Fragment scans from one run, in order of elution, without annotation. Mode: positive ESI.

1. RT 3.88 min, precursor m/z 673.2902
m/z	relative abundance
271.1431	3
285.1593	4
325.1543	2
343.1652	39
344.1730	100
397.2115	2
469.2574	6
548.2081	8
673.2890	50

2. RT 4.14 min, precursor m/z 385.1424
m/z	relative abundance
124.0759	12
180.1020	100
303.1702	33

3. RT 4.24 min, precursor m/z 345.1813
m/z	relative abundance
105.0702	8
117.0371	60
147.1172	4
159.1168	4
186.0947	8
202.1227	100
214.0900	8
230.1176	53
253.1948	9
327.2318	13

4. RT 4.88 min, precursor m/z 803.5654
m/z	relative abundance
159.1167	5
213.1276	4
213.1634	5
281.2261	5
305.2261	4
323.2368	12
341.2474	100
355.2632	10
359.2578	34
373.2736	6

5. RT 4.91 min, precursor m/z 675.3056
m/z	relative abundance
122.0604	2
180.1019	100
204.0323	2
305.1855	4
345.1803	6
383.1271	91
470.2643	17

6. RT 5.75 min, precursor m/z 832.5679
m/z	relative abundance
95.0860	2
155.0104	5
268.2632	6
299.2579	100
379.2249	6
422.2664	27
439.3614	3
440.2771	36

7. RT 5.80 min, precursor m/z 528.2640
m/z	relative abundance
352.1860	4
368.1810	4
408.1749	13
410.1917	27
426.1852	12
428.2012	46
446.2113	100
464.2195	7
482.2327	9
487.2370	4

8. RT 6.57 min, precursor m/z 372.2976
m/z	relative abundance
81.0704	11
91.0578	11
95.0860	12
109.1016	11
135.1168	13
216.1823	10
286.0110	13
322.2615	10
340.2703	11
372.2976	100

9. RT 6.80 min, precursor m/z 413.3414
m/z	relative abundance
81.0705	22
95.0861	30
109.1016	31
121.1015	21
135.1168	27
147.1168	28
161.1328	22
215.1800	22
257.2263	24
413.3391	100

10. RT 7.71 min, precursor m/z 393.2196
m/z	relative abundance
145.0566	7
230.8365	8
307.1364	21
309.1546	19
311.1274	30
311.1682	27
327.1619	8
329.1775	100
347.1884	33
352.1936	12

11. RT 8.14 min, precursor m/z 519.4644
m/z	relative abundance
164.0834	12
165.0910	18
205.1222	5
428.3649	100
446.3744	3

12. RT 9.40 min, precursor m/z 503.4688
m/z	relative abundance
136.0887	2
164.0831	25
165.0910	45
205.1223	7
430.3804	100

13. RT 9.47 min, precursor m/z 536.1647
m/z	relative abundance
91.0579	10
149.0448	22
167.0554	26
239.0947	7
281.0508	17
283.0302	6
299.0615	100
344.9763	16
359.0283	8
415.0365	12

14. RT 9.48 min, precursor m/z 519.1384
m/z	relative abundance
91.0579	16
149.0449	21
167.0555	30
239.0950	8
281.0509	14
283.0303	10
299.0617	100
344.9767	24
359.0285	9
415.0363	10

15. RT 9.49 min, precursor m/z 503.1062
m/z	relative abundance
91.0580	23
149.0450	31
167.0555	49
239.0955	12
281.0512	16
283.0312	11
299.0615	100
344.9762	27
415.0363	15
430.3802	10

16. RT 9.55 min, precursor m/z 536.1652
m/z	relative abundance
91.0579	11
149.0449	20
167.0555	24
239.0948	7
281.0509	16
283.0304	6
299.0616	100
344.9764	14
359.0286	8
415.0367	12

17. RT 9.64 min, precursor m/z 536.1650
m/z	relative abundance
91.0580	10
149.0451	20
167.0555	26
239.0948	9
281.0508	15
283.0302	6
299.0618	100
344.9777	15
359.0278	9
415.0370	12

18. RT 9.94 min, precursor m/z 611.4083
m/z	relative abundance
126.0221	23
149.0963	4
165.0910	100
199.1123	5
203.1068	8
205.1222	22
413.3409	7
414.2680	8
441.3358	17
566.3506	27

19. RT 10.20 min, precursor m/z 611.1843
m/z	relative abundance
91.0579	54
167.0554	19
239.0949	38
240.0959	20
285.0096	32
286.0099	31
299.0619	31
300.0623	26
355.0699	69
356.0707	100

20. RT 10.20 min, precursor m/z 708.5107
m/z	relative abundance
327.0785	13
383.1406	31
439.1436	3
439.2038	63
495.2661	100
551.3293	47
607.3907	48
663.4519	38

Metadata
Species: Mus musculus
Acquired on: Q Exactive
Preparation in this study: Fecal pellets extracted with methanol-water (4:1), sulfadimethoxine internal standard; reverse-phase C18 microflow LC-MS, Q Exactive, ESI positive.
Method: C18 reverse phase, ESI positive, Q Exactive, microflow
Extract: methanol-water (4:1)
Health: healthy
Material: feces
Time: day 47
Treatment: normal diet (control)
Project: 09182020 Mouse diet study microflow
